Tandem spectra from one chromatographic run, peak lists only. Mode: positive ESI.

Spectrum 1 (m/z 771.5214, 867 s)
{"peak_list": [[127.0394,6.3],[179.1472,9.0],[184.0756,19.6],[277.1803,12.0],[277.2174,13.0],[278.2252,6.6],[309.2432,12.1],[313.2707,25.9],[493.2760,100.0],[494.2770,18.2],[519.2944,66.3],[520.2923,22.8],[589.4772,12.9],[613.4490,6.8]]}

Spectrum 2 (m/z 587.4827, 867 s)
{"peak_list": [[109.1023,36.5],[123.1195,44.2],[135.1199,52.5],[137.1326,38.2],[145.1033,42.0],[149.1322,36.9],[159.1218,39.5],[173.1321,39.6],[233.1903,39.8],[261.2242,53.5],[309.2431,84.7],[335.2595,86.2],[558.0195,100.0],[569.4528,59.8]]}

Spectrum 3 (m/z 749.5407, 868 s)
{"peak_list": [[109.1037,19.3],[133.1042,22.3],[135.1194,14.5],[217.1960,14.0],[243.2108,14.1],[261.2230,36.2],[309.2417,100.0],[310.2420,18.7],[335.2574,54.6],[336.2618,14.3],[337.2744,13.7],[569.4559,19.6],[587.4650,26.5],[588.4644,18.2]]}

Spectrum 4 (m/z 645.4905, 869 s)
{"peak_list": [[112.0791,33.7],[137.0598,50.7],[147.1146,18.2],[149.0972,27.6],[161.0916,20.7],[231.1752,39.1],[249.1909,32.4],[277.1855,100.0],[278.1807,35.6],[295.1884,21.7],[313.2786,20.1],[333.2031,82.4],[334.2084,21.3],[389.2294,71.1]]}

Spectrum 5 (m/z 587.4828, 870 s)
{"peak_list": [[109.1025,55.5],[121.1027,62.2],[133.1030,58.0],[135.1174,68.7],[147.1174,50.7],[149.1342,47.8],[159.1172,46.3],[161.1333,45.5],[175.1485,45.7],[261.2209,80.0],[309.2426,100.0],[335.2590,74.5],[495.4168,52.4],[569.4560,78.7]]}

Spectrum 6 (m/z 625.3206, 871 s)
{"peak_list": [[331.9537,2.4],[393.9712,4.1],[413.9756,2.3],[415.9733,2.4],[455.9864,3.5],[475.9920,3.8],[477.9890,6.1],[540.0052,15.1],[541.0090,4.3],[558.0159,5.2],[622.0278,100.0],[623.0309,30.7]]}

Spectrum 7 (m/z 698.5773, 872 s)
{"peak_list": [[157.0993,4.6],[184.0821,2.9],[250.2440,5.3],[256.2792,2.9],[262.2530,100.0],[263.2576,13.9],[280.2666,14.9],[281.2674,3.8],[313.2701,3.8],[337.2733,5.4],[500.4812,3.2],[518.4922,4.8],[573.4822,8.3],[575.5143,5.8]]}

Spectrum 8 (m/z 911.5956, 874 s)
{"peak_list": [[283.0226,48.6],[305.9812,79.7],[313.2709,34.4],[493.2721,32.8],[655.3320,71.3],[750.5246,37.6],[771.5110,100.0]]}

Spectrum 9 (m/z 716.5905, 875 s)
{"peak_list": [[184.0738,16.4],[247.2453,12.2],[262.2557,19.9],[272.2562,18.4],[282.2776,33.8],[283.2795,10.0],[313.2785,9.1],[507.3983,13.6],[518.4896,11.4],[536.4512,9.3],[536.5037,100.0],[537.5055,35.9],[554.5077,16.9],[555.5203,12.4]]}

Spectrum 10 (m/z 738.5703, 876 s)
{"peak_list": [[119.0868,12.4],[176.1594,14.1],[184.0758,16.8],[197.1035,11.2],[275.1984,11.5],[291.1992,14.5],[293.2080,20.2],[303.1896,11.4],[304.2625,13.7],[342.2807,19.9],[597.4849,13.4],[625.4454,35.4],[627.4573,100.0],[629.4742,27.3]]}

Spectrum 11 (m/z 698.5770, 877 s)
{"peak_list": [[250.2552,5.2],[256.2652,4.0],[262.2540,100.0],[263.2569,14.2],[280.2638,13.9],[281.2683,2.4],[500.4824,3.6],[518.4910,9.6],[680.5402,3.1]]}

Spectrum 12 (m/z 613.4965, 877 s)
{"peak_list": [[109.1020,48.0],[121.1020,48.3],[133.1028,52.0],[145.1022,73.9],[149.1314,49.9],[159.1211,55.9],[161.1362,58.9],[259.2102,71.8],[261.2206,100.0],[299.0646,49.7],[335.2548,86.8],[337.2695,55.7],[355.0667,71.4],[595.4729,99.8]]}

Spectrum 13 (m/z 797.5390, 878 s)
{"peak_list": [[107.0883,2.0],[184.0737,5.1],[243.0847,4.4],[261.2243,3.4],[335.2617,8.5],[336.2621,4.1],[497.3089,2.5],[519.2911,100.0],[520.2949,30.5],[521.2964,6.1]]}

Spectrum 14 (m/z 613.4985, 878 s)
{"peak_list": [[109.1023,38.1],[121.1027,39.0],[133.1018,29.4],[135.1172,28.8],[147.1181,30.3],[159.1180,41.6],[161.1338,27.6],[259.2062,48.5],[261.2220,64.0],[333.2425,30.7],[335.2592,100.0],[337.2721,47.3],[539.4442,29.5],[595.4737,45.7]]}

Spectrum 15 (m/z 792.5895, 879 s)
{"peak_list": [[109.1032,6.7],[135.1160,6.7],[149.1334,5.5],[159.1182,5.9],[184.0753,9.4],[261.2234,26.4],[262.2271,7.0],[335.2585,100.0],[336.2606,22.3],[337.2736,8.6],[519.2948,7.7],[595.4737,15.6],[596.4797,7.5],[613.4774,7.5]]}

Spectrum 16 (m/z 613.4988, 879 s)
{"peak_list": [[109.1021,45.4],[121.1015,41.8],[133.1023,40.1],[135.1181,42.3],[147.1180,46.4],[149.1335,36.9],[159.1175,38.2],[161.1338,36.2],[173.1338,49.5],[259.2067,51.1],[261.2228,76.7],[335.2574,100.0],[337.2729,50.3],[595.4728,60.9]]}

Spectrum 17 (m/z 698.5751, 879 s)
{"peak_list": [[250.2539,6.7],[256.2642,3.4],[262.2535,100.0],[263.2570,17.5],[280.2639,14.9],[281.2699,2.3],[500.4790,2.8],[502.5009,2.2],[518.4927,8.4],[519.4934,2.7],[680.5458,2.8]]}

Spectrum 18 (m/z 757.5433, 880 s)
{"peak_list": [[107.0857,8.7],[121.1024,6.9],[131.0880,9.0],[147.1165,8.1],[159.1169,11.0],[161.1355,7.4],[175.1466,7.1],[184.0751,100.0],[261.2242,13.0],[335.2556,28.4],[336.2653,7.4],[369.2417,9.2],[387.2541,6.6],[629.4742,9.8]]}

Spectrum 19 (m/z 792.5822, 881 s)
{"peak_list": [[107.0866,4.6],[121.1026,7.6],[133.0986,4.2],[135.1183,4.2],[173.1316,3.6],[184.0751,25.1],[259.2077,8.8],[261.2216,17.2],[335.2574,100.0],[336.2622,24.6],[337.2702,6.4],[519.2931,10.1],[595.4698,10.1],[613.4844,6.1]]}

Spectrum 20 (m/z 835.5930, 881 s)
{"peak_list": [[109.1020,7.0],[135.1193,7.9],[161.1339,8.3],[175.1511,7.6],[184.0750,41.6],[259.2090,12.4],[261.2239,29.8],[262.2251,6.0],[335.2592,100.0],[336.2601,19.1],[337.2691,10.6],[595.4712,6.1],[596.4836,6.2],[613.4788,7.0]]}

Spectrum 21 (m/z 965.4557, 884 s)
{"peak_list": [[117.0959,4.3],[257.1649,4.6],[299.0685,3.6],[519.2878,13.1],[520.2968,6.8],[797.5156,100.0],[798.4576,8.1],[798.5245,48.0],[799.5264,9.8]]}

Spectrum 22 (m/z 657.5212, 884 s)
{"peak_list": [[125.0206,4.9],[135.1213,4.2],[149.1324,4.2],[209.0797,4.3],[235.1353,4.9],[375.2208,4.2],[375.2515,14.1],[401.2672,100.0],[402.2673,16.0],[403.2804,6.2],[655.3159,4.3]]}

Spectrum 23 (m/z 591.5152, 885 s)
{"peak_list": [[109.1027,20.1],[111.1205,9.8],[121.1013,16.3],[163.1496,11.8],[173.1329,8.5],[187.1480,12.2],[243.2142,25.4],[261.2217,42.6],[262.2245,20.6],[313.2742,100.0],[314.2794,25.2],[335.2576,71.1],[336.2612,16.6],[573.4816,15.8]]}

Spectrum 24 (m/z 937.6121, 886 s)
{"peak_list": [[183.0763,6.9],[203.0574,8.5],[313.2770,7.6],[519.2979,8.9],[659.3632,100.0],[660.3622,39.4],[661.3592,7.4],[681.3477,27.7],[682.3563,11.0],[775.5197,11.8],[776.5227,9.0],[797.5197,28.4],[798.5222,22.4],[799.5280,7.4]]}

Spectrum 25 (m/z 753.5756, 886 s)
{"peak_list": [[95.0872,7.1],[184.0747,11.4],[261.2240,25.8],[313.2738,100.0],[314.2740,22.2],[335.2603,43.5],[336.2634,7.4],[342.2787,13.1],[573.4872,10.8],[627.4593,10.3],[628.4741,7.1],[629.4669,7.8],[709.3812,9.5],[711.3768,8.6]]}

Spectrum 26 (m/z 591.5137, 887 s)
{"peak_list": [[95.0859,9.6],[109.1013,12.1],[121.1020,6.8],[135.1182,7.9],[149.1332,9.4],[173.1341,7.7],[243.2117,13.9],[261.2212,43.8],[262.2248,7.7],[313.2741,100.0],[314.2766,20.6],[335.2594,62.4],[336.2623,14.1],[573.4893,8.5]]}

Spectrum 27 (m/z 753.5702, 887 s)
{"peak_list": [[133.1010,8.2],[135.1187,7.2],[149.1331,5.8],[239.2371,9.5],[243.2106,5.5],[261.2225,36.6],[262.2277,7.1],[313.2740,100.0],[314.2788,23.2],[335.2589,50.8],[336.2557,8.9],[573.4844,8.7],[574.5013,5.4],[627.4714,5.5]]}

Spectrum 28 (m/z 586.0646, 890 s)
{"peak_list": [[207.1187,4.0],[226.9772,3.2],[331.9489,8.7],[391.9745,3.3],[393.9700,11.1],[413.9776,7.3],[455.9823,7.1],[456.9933,6.8],[475.9915,18.0],[557.8651,4.5],[557.9271,4.4],[558.0167,100.0],[559.0181,16.1],[560.0306,4.8]]}

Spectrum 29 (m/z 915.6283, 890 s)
{"peak_list": [[149.1348,8.1],[161.1371,5.5],[173.1326,7.4],[243.2098,7.7],[261.2234,39.5],[262.2278,7.0],[313.2760,100.0],[314.2796,14.1],[317.2500,8.5],[335.2574,57.0],[336.2611,12.3],[479.2990,5.8],[573.4898,21.5],[591.4922,8.2]]}

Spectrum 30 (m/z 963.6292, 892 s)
{"peak_list": [[145.0460,13.6],[313.2740,22.1],[377.1429,12.0],[521.3067,14.6],[683.3596,100.0],[684.3601,40.4],[685.3560,16.2]]}

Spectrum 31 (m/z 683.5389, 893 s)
{"peak_list": [[125.0222,4.2],[147.1037,3.1],[169.0264,6.3],[239.2402,4.6],[261.2205,3.3],[335.2597,3.4],[401.2098,3.9],[401.2672,100.0],[402.2704,30.0],[403.2824,22.6],[404.2669,3.5],[573.4846,13.7],[574.4760,4.1],[575.4991,9.2]]}

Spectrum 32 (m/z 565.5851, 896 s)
{"peak_list": [[149.1367,8.1],[173.0858,7.2],[184.8864,8.1],[187.1504,6.9],[211.0892,5.9],[281.2937,22.3],[282.2808,99.9],[283.2854,16.6],[299.3073,20.5],[309.3300,12.3],[310.3109,100.0],[311.3136,23.2],[327.3388,13.3],[328.3389,7.6]]}

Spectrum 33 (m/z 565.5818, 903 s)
{"peak_list": [[281.2952,16.9],[282.2331,2.9],[282.2801,99.4],[283.2831,18.5],[299.3063,19.8],[300.3133,2.9],[309.3247,15.9],[310.3118,100.0],[311.3147,16.3],[312.3186,2.8],[327.3383,15.8],[328.3426,2.6],[565.5795,3.1]]}

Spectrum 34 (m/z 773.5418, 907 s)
{"peak_list": [[95.0879,22.1],[184.0754,100.0],[203.1756,22.7],[277.1779,68.1],[278.1879,35.5],[313.2714,26.1],[493.2737,28.7],[493.3049,31.1],[495.2938,95.7],[496.2856,31.3],[519.2900,38.5],[521.3078,22.1],[613.4455,50.4],[614.4538,39.4]]}

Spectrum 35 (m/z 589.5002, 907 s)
{"peak_list": [[119.0862,5.8],[123.1187,14.3],[133.1020,7.2],[135.1197,9.9],[159.1147,5.0],[261.2223,16.9],[311.2587,11.2],[335.2597,7.0],[558.0080,9.3],[571.4841,8.0],[587.4437,6.6],[587.4850,7.6],[587.5464,100.0],[589.4916,9.6]]}

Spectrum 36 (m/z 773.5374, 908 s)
{"peak_list": [[184.0752,33.0],[243.0841,15.3],[261.2239,14.2],[277.1834,19.3],[311.2621,16.3],[313.2733,13.9],[493.2763,21.8],[495.2949,100.0],[496.2962,42.1],[519.2940,63.0],[520.2985,16.0],[521.3155,21.7],[613.4589,23.9],[614.4309,13.1]]}

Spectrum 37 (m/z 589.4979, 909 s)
{"peak_list": [[95.0878,21.5],[109.1032,24.0],[121.1028,30.0],[135.1188,25.9],[145.1044,19.3],[159.1180,20.6],[219.2128,24.7],[261.2209,49.2],[311.2578,94.6],[312.2613,23.6],[335.2558,56.5],[336.2602,34.7],[571.4725,33.6],[587.5507,100.0]]}

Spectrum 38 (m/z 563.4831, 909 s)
{"peak_list": [[135.1171,5.1],[215.1808,5.5],[233.1889,4.8],[281.2958,15.9],[282.2792,93.9],[283.2837,10.4],[299.3082,16.5],[307.2262,6.6],[309.3254,19.6],[310.3109,100.0],[311.3131,12.4],[313.2734,11.2],[314.2757,3.1],[327.3347,17.0]]}

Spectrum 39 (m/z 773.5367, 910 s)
{"peak_list": [[184.0790,7.5],[237.2244,6.0],[243.0883,5.6],[277.1803,11.3],[311.2570,19.3],[335.2603,9.9],[493.2786,25.7],[495.2925,100.0],[496.3004,27.1],[497.3036,8.7],[519.2916,69.4],[520.2945,25.3],[521.3122,13.8],[613.4486,6.8]]}

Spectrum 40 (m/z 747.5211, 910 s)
{"peak_list": [[127.0409,4.4],[185.0412,4.7],[203.0521,4.2],[243.0850,4.3],[307.2265,7.0],[311.2588,4.4],[313.2758,6.5],[491.2619,100.0],[492.2663,20.5],[493.2618,4.8],[497.3078,49.9],[498.3162,14.8],[709.3820,18.2],[710.3801,5.8]]}

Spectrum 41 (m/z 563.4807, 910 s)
{"peak_list": [[121.1019,11.7],[135.1178,10.6],[215.1800,33.9],[233.1899,37.8],[281.2969,13.1],[282.2787,100.0],[299.3061,16.4],[307.2263,38.3],[309.3301,11.1],[310.3114,77.7],[311.3120,14.8],[313.2747,74.8],[314.2795,11.6],[327.3372,17.6]]}

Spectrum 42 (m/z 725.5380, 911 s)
{"peak_list": [[133.1011,8.5],[135.1179,15.2],[147.1167,8.7],[149.1294,7.4],[173.1326,8.6],[215.1796,31.4],[233.1927,21.7],[239.2374,12.8],[307.2267,47.9],[308.2329,16.3],[313.2735,100.0],[314.2791,32.3],[545.4578,14.6],[611.4559,7.4]]}

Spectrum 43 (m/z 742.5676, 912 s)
{"peak_list": [[133.0993,8.8],[135.1222,7.5],[147.1179,8.8],[149.1343,9.8],[173.1378,9.8],[215.1832,17.9],[216.1821,9.1],[233.1909,16.7],[307.2258,78.6],[308.2334,13.1],[313.2744,100.0],[314.2760,19.0],[491.2567,8.2],[545.4566,15.8]]}

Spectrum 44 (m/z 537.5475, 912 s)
{"peak_list": [[281.2962,9.1],[282.2794,100.0],[283.2823,14.8],[284.2820,2.9],[299.3048,14.3],[300.3062,3.7],[311.2947,2.4]]}

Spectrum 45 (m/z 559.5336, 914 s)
{"peak_list": [[209.0705,100.0],[307.2263,79.7],[313.2654,84.5],[322.8669,62.6],[557.4821,97.6]]}

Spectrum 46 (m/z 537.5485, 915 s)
{"peak_list": [[281.2954,13.5],[282.2798,100.0],[283.2831,18.9],[284.2869,2.2],[299.3065,16.7],[300.3110,2.7]]}

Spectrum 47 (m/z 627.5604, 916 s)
{"peak_list": [[95.0875,12.6],[109.0995,12.3],[121.1030,21.7],[133.1006,16.6],[135.1176,18.7],[147.1178,13.2],[149.1328,15.1],[161.1329,30.8],[187.1492,24.9],[257.2276,12.0],[542.0178,14.9],[624.0363,100.0],[625.0319,46.7],[627.5563,16.6]]}

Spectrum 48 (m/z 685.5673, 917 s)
{"peak_list": [[109.1041,17.9],[149.1303,16.6],[169.0276,41.7],[239.2409,16.5],[261.2198,22.4],[313.2706,25.5],[401.2655,66.1],[572.4860,17.2],[573.4872,79.2],[574.4835,15.3],[574.5085,17.9],[575.5032,100.0],[576.5118,18.7],[683.5238,45.1]]}

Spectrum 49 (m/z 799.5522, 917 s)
{"peak_list": [[95.0842,8.9],[145.0538,8.7],[151.0809,8.0],[157.1270,6.8],[173.1370,10.9],[184.0773,12.7],[190.9016,6.9],[263.2301,8.8],[335.2592,7.6],[337.2721,11.1],[519.2918,100.0],[520.2935,27.1],[521.3115,95.6],[522.3074,33.0]]}

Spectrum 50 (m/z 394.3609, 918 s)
{"peak_list": [[95.0837,24.8],[123.0433,26.4],[123.0835,24.5],[134.0948,66.0],[207.1376,25.2],[223.0950,30.5],[235.1435,24.8],[282.2224,31.4],[322.2523,100.0],[323.2568,75.2]]}

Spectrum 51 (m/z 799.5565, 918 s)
{"peak_list": [[243.0905,3.7],[335.2617,6.3],[337.2690,10.2],[338.2788,3.4],[497.3114,4.3],[519.2946,100.0],[520.2988,22.2],[521.3078,98.5],[522.3103,30.1],[523.3111,7.7]]}

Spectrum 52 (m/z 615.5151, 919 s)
{"peak_list": [[109.1025,30.1],[121.1025,27.4],[133.1020,30.5],[145.1030,24.9],[147.1186,25.8],[149.1346,30.2],[261.2216,65.2],[335.2574,66.3],[337.2738,100.0],[338.2755,24.9],[523.4484,26.2],[541.4618,29.5],[597.4908,57.3],[598.4910,33.3]]}

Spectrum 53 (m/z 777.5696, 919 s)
{"peak_list": [[109.1016,16.2],[133.1076,9.3],[161.1339,12.2],[163.1487,14.1],[184.0745,17.2],[245.2296,10.7],[261.2208,23.3],[335.2576,69.5],[336.2639,21.1],[337.2740,100.0],[338.2759,20.5],[597.4841,9.4],[615.5029,28.7],[616.5035,25.7]]}

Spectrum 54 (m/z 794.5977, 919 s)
{"peak_list": [[95.0899,6.4],[163.1551,6.5],[184.0740,6.6],[245.2251,7.3],[261.2222,21.2],[263.2409,9.0],[335.2581,74.7],[336.2594,16.1],[337.2743,100.0],[338.2765,15.9],[519.2883,9.0],[521.3073,7.6],[597.4878,25.2],[598.5055,8.1]]}

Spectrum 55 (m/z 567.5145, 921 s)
{"peak_list": [[111.1186,7.1],[149.1342,8.9],[281.2967,12.7],[282.2347,7.0],[282.2787,100.0],[283.2829,22.1],[299.3099,12.6],[309.3284,20.4],[310.3103,94.5],[311.2572,42.3],[311.3140,26.6],[312.2580,9.1],[313.2729,36.2],[327.3362,9.5]]}

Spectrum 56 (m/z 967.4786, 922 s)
{"peak_list": [[239.1003,5.0],[519.2951,4.6],[520.2883,7.4],[521.3105,8.3],[799.5344,100.0],[800.5414,48.2],[801.5467,13.7]]}

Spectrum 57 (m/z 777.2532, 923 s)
{"peak_list": [[223.0644,28.6],[285.0106,31.4],[297.0830,13.3],[299.0614,52.1],[300.0645,12.9],[355.0693,100.0],[356.0713,33.5],[357.0723,16.9],[359.0258,35.8],[360.0320,12.0],[371.1014,37.4],[373.0795,11.0],[373.1020,12.3],[429.0897,13.2]]}

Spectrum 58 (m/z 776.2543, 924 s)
{"peak_list": [[167.0560,10.6],[223.0658,34.9],[225.0447,21.9],[285.0106,24.9],[299.0622,57.9],[300.0628,14.2],[355.0700,100.0],[356.0724,29.9],[357.0675,14.7],[359.0284,44.8],[360.0294,13.7],[371.1013,19.6],[373.0887,10.2],[429.0897,14.7]]}

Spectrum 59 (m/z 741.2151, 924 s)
{"peak_list": [[149.0460,12.0],[167.0561,49.2],[225.0439,24.8],[239.0953,36.4],[281.0544,15.3],[299.0629,100.0],[300.0628,25.7],[301.0586,11.9],[344.9788,15.8],[355.0689,15.6],[359.0278,51.1],[360.0317,14.9],[361.0271,11.6],[415.0349,21.0]]}

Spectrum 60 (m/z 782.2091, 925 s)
{"peak_list": [[184.0748,100.0],[185.0779,4.3],[223.0664,2.5],[299.0590,3.2],[300.0640,3.1],[301.0617,3.2],[355.0713,3.5],[356.0732,3.9],[357.0699,4.0],[358.0681,4.7],[361.0276,2.6],[373.1004,2.0]]}

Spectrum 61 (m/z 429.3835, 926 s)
{"peak_list": [[135.0844,6.1],[137.1342,5.0],[149.0983,7.7],[163.1122,13.7],[164.1180,4.5],[165.0925,100.0],[166.0963,7.5],[175.1153,5.3],[177.0914,15.6],[177.1260,8.1],[191.1075,19.0],[203.1440,4.7],[205.1243,30.3],[219.1376,15.0]]}

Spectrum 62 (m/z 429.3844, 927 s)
{"peak_list": [[137.0978,6.2],[149.0975,15.5],[163.1130,18.0],[165.0923,100.0],[166.0948,9.0],[175.1138,5.8],[177.0916,23.2],[177.1274,3.9],[187.1111,6.6],[191.1079,22.9],[201.1295,3.7],[205.1228,22.0],[219.1391,11.9],[233.1544,6.1]]}

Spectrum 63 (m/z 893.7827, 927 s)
{"peak_list": [[163.1119,6.4],[165.0923,27.5],[166.0966,3.2],[205.1218,4.3],[219.1373,3.7],[233.1582,2.0],[303.2338,2.6],[331.2643,2.2],[401.3466,2.1],[429.3721,100.0],[430.3738,30.7],[431.3769,3.7]]}

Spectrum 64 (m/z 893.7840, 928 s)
{"peak_list": [[163.1130,6.3],[165.0921,32.8],[166.0952,2.4],[177.0903,2.5],[191.1068,3.2],[205.1210,4.9],[219.1384,3.4],[233.1576,2.0],[275.2022,2.2],[429.3715,100.0],[430.3750,28.4],[431.3777,5.3]]}

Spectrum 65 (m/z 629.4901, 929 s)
{"peak_list": [[95.0844,50.3],[121.1024,68.1],[135.1170,57.8],[149.1354,63.1],[159.1172,71.1],[161.1355,100.0],[163.1484,79.9],[177.1687,67.4],[189.1660,77.8],[215.1826,80.3],[313.2799,65.3],[317.2044,65.3],[373.2399,50.7],[627.5438,86.9]]}

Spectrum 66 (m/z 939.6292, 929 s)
{"peak_list": [[314.2764,34.5],[659.3640,100.0],[683.3638,73.4],[684.3571,31.0],[777.5250,26.2]]}

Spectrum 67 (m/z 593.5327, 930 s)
{"peak_list": [[81.0693,6.8],[109.0984,8.7],[110.1099,7.4],[123.1185,10.1],[137.1333,12.7],[239.2378,10.0],[245.2224,7.6],[257.2498,11.8],[263.2348,19.0],[313.2749,100.0],[314.2757,21.9],[337.2758,64.2],[338.2785,16.5],[575.4954,12.7]]}

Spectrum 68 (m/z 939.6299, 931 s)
{"peak_list": [[313.2738,13.0],[314.2761,13.8],[337.2761,23.9],[338.2809,11.3],[347.1116,14.0],[576.5114,12.8],[659.2667,14.0],[659.3588,100.0],[660.3560,29.9],[683.3682,69.3],[684.3727,19.4],[777.5615,15.4],[778.5335,12.6],[937.5823,11.1]]}

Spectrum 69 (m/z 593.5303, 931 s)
{"peak_list": [[109.1028,14.4],[147.1194,5.2],[149.1326,5.2],[161.1334,7.8],[239.2414,9.0],[245.2291,10.3],[257.2470,12.5],[263.2380,19.1],[313.2731,100.0],[314.2760,22.2],[337.2743,71.1],[338.2774,18.9],[575.5016,17.0],[576.5004,7.6]]}

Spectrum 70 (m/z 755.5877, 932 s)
{"peak_list": [[123.1162,4.8],[135.1181,4.0],[184.0730,4.2],[207.1405,3.9],[239.2315,4.4],[245.2298,5.2],[263.2374,12.0],[313.2753,100.0],[314.2755,22.8],[337.2757,62.7],[338.2766,13.4],[575.4377,4.2],[575.5056,30.9],[576.5132,12.0]]}

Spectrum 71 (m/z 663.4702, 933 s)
{"peak_list": [[147.1138,5.8],[187.1525,6.9],[307.1101,7.7],[383.1357,11.9],[439.2047,54.6],[440.2145,8.8],[495.2658,100.0],[496.2726,45.0],[497.2731,10.4],[551.3287,56.4],[552.3304,16.0],[553.3455,8.0],[607.3864,30.7],[608.3942,15.2]]}

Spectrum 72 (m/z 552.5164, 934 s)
{"peak_list": [[85.0681,3.0],[95.0762,3.5],[109.1026,5.8],[121.1019,3.0],[135.1196,4.7],[175.1577,3.3],[250.2530,11.6],[262.2537,100.0],[263.2587,21.5],[264.2644,2.9],[272.2574,3.7],[280.2654,9.0],[281.2701,3.3],[550.6419,3.4]]}

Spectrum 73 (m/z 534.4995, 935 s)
{"peak_list": [[94.0550,3.5],[136.1146,3.7],[196.2107,3.7],[250.2545,12.8],[262.2541,78.8],[263.2576,19.8],[280.2629,8.1],[281.2393,5.1],[281.2940,13.0],[282.2783,100.0],[283.2633,3.5],[299.3071,7.9],[405.3022,3.5],[532.3845,5.0]]}

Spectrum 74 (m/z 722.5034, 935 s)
{"peak_list": [[149.0003,17.9],[439.2069,23.8],[495.2649,100.0],[496.2705,29.1],[508.3999,11.9],[551.3251,90.7],[552.3302,44.7],[597.4882,16.4],[607.3911,99.8],[608.3942,39.8],[663.4537,62.9],[664.4571,14.6],[665.4564,14.5],[685.4398,51.7]]}

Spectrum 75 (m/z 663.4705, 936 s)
{"peak_list": [[383.1401,11.3],[384.1477,3.1],[439.2022,38.1],[440.2058,8.6],[441.2074,2.0],[495.2672,100.0],[496.2675,29.7],[497.2661,3.7],[551.3278,54.2],[552.3262,17.2],[553.3315,2.8],[607.3922,19.7],[608.3940,8.2]]}

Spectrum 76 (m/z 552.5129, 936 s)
{"peak_list": [[119.0874,3.5],[135.1163,2.9],[233.2262,2.2],[245.2264,3.3],[250.2526,16.9],[251.2515,2.3],[262.2528,100.0],[263.2544,17.4],[272.2573,2.3],[280.2645,14.0],[281.2675,2.5]]}

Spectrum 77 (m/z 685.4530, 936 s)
{"peak_list": [[149.1333,18.6],[151.1481,18.4],[169.0287,32.4],[239.2402,29.2],[261.2251,19.7],[263.2372,17.3],[313.2737,57.5],[337.2590,18.5],[401.2704,20.3],[573.4843,50.9],[574.4881,46.9],[575.5038,100.0],[576.5072,36.3],[683.5359,64.2]]}

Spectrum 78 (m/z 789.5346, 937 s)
{"peak_list": [[124.0896,6.1],[124.9992,11.0],[184.0739,100.0],[185.0684,7.6],[335.2658,6.6],[483.2778,5.6],[505.2838,5.6],[511.2425,5.4],[511.2912,30.8],[533.2717,24.1],[534.2781,13.2],[552.3488,6.2],[613.4796,8.9],[787.5296,31.3]]}

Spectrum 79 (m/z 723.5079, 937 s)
{"peak_list": [[439.2013,14.1],[495.2667,100.0],[496.2711,31.8],[551.3265,96.7],[552.3278,34.6],[553.3315,7.8],[607.3886,73.0],[608.3964,22.4],[609.4027,6.2],[663.4522,30.8],[664.4528,12.0],[685.3673,6.6],[685.4356,55.8],[686.4379,17.1]]}

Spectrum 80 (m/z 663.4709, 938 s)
{"peak_list": [[327.0768,2.3],[383.1406,8.3],[439.2030,35.1],[440.2080,9.2],[495.2651,100.0],[496.2675,29.9],[497.2707,5.1],[551.3271,52.9],[552.3306,18.7],[553.3329,3.7],[607.3907,21.3],[608.3934,8.8],[609.3983,2.0]]}

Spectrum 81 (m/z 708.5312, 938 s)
{"peak_list": [[134.9851,22.1],[184.0774,10.0],[439.2037,25.5],[495.2655,87.1],[496.2671,47.2],[551.3284,100.0],[552.3290,33.9],[595.4685,12.9],[597.4725,12.0],[607.3894,71.3],[608.3900,49.3],[663.4509,41.4],[664.4586,32.1],[665.4570,11.6]]}

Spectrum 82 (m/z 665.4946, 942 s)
{"peak_list": [[327.0768,2.8],[383.1414,11.8],[384.1442,3.1],[439.2033,39.6],[440.2069,10.4],[495.2662,100.0],[496.2692,37.3],[497.2739,6.8],[551.3287,53.2],[552.3312,21.4],[553.3351,4.2],[607.3912,21.1],[608.3952,10.5],[663.4552,5.0]]}

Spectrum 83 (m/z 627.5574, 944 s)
{"peak_list": [[107.0881,21.9],[109.1012,21.0],[121.1006,24.3],[123.1172,18.0],[145.1014,24.6],[147.1194,24.9],[149.1346,23.6],[159.1194,25.2],[161.1325,33.2],[173.1317,19.8],[201.1681,24.5],[624.0350,100.0],[625.0387,60.5],[627.5516,21.3]]}

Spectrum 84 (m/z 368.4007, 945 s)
{"peak_list": [[111.0740,29.3],[113.0757,28.6],[130.1566,59.9],[147.1180,36.4],[179.0565,32.0],[200.2025,26.3],[217.1618,39.4],[256.2639,60.3],[312.3246,100.0],[313.3350,31.3]]}

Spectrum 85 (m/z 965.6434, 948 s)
{"peak_list": [[342.3074,65.1],[347.0882,61.9],[681.3652,100.0],[687.3945,100.0]]}

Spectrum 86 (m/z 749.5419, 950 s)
{"peak_list": [[134.9800,18.4],[137.0653,26.2],[239.2350,25.5],[277.1817,75.5],[295.1737,19.3],[295.1924,19.2],[337.2713,24.6],[493.2733,100.0],[494.2552,20.4],[494.2782,26.5],[497.3092,59.3],[589.4442,30.2],[620.4756,26.2],[709.3856,34.8]]}

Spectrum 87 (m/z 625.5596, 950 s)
{"peak_list": [[331.9550,2.7],[393.9711,3.9],[413.9778,2.8],[455.9881,3.2],[475.9957,3.7],[477.9904,7.8],[478.9908,2.7],[540.0074,16.9],[541.0117,7.8],[558.0167,5.0],[559.0236,3.2],[622.0295,100.0],[623.0325,72.9],[624.0351,15.2]]}

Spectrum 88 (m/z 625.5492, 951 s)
{"peak_list": [[393.9710,4.9],[413.9782,3.6],[415.9744,3.8],[455.9865,5.0],[475.9932,3.5],[477.9925,7.4],[478.9927,3.4],[540.0069,18.3],[541.0118,8.1],[558.0204,5.2],[559.0186,3.4],[622.0296,100.0],[623.0321,73.6],[624.0349,13.4]]}

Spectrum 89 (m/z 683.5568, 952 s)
{"peak_list": [[111.1159,26.6],[119.0875,39.4],[135.1148,32.3],[149.1362,28.9],[151.1517,31.4],[161.1311,32.3],[169.0280,51.3],[239.2364,61.2],[261.2269,54.4],[262.2278,27.8],[569.4510,63.5],[573.4877,100.0],[574.4953,42.5],[575.5012,83.6]]}

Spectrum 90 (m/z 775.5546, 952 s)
{"peak_list": [[121.1020,12.3],[135.1190,11.6],[175.1580,9.5],[184.0735,9.7],[215.1385,10.5],[261.0696,9.0],[311.1941,10.3],[311.2573,21.9],[342.2839,8.4],[495.2903,100.0],[496.2980,50.6],[521.3126,68.5],[522.3104,15.0],[773.5405,12.1]]}

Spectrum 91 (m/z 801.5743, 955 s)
{"peak_list": [[89.0626,17.4],[117.0927,22.4],[137.0971,19.3],[203.0610,20.1],[245.2266,21.4],[337.2671,18.7],[343.1333,16.6],[519.2896,18.0],[521.3109,100.0],[522.3130,42.5],[631.4933,32.9]]}

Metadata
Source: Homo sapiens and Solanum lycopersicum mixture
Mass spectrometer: maXis
Preparation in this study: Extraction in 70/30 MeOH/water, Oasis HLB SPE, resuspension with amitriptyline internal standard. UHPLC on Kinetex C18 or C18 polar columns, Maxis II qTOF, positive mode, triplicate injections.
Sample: serum percent: 0; material: mixture of human serum (NIST SRM 1950), human fecal extracts and tomato seedling extract; extract: 70/30 methanol/water, SPE Oasis HLB
Data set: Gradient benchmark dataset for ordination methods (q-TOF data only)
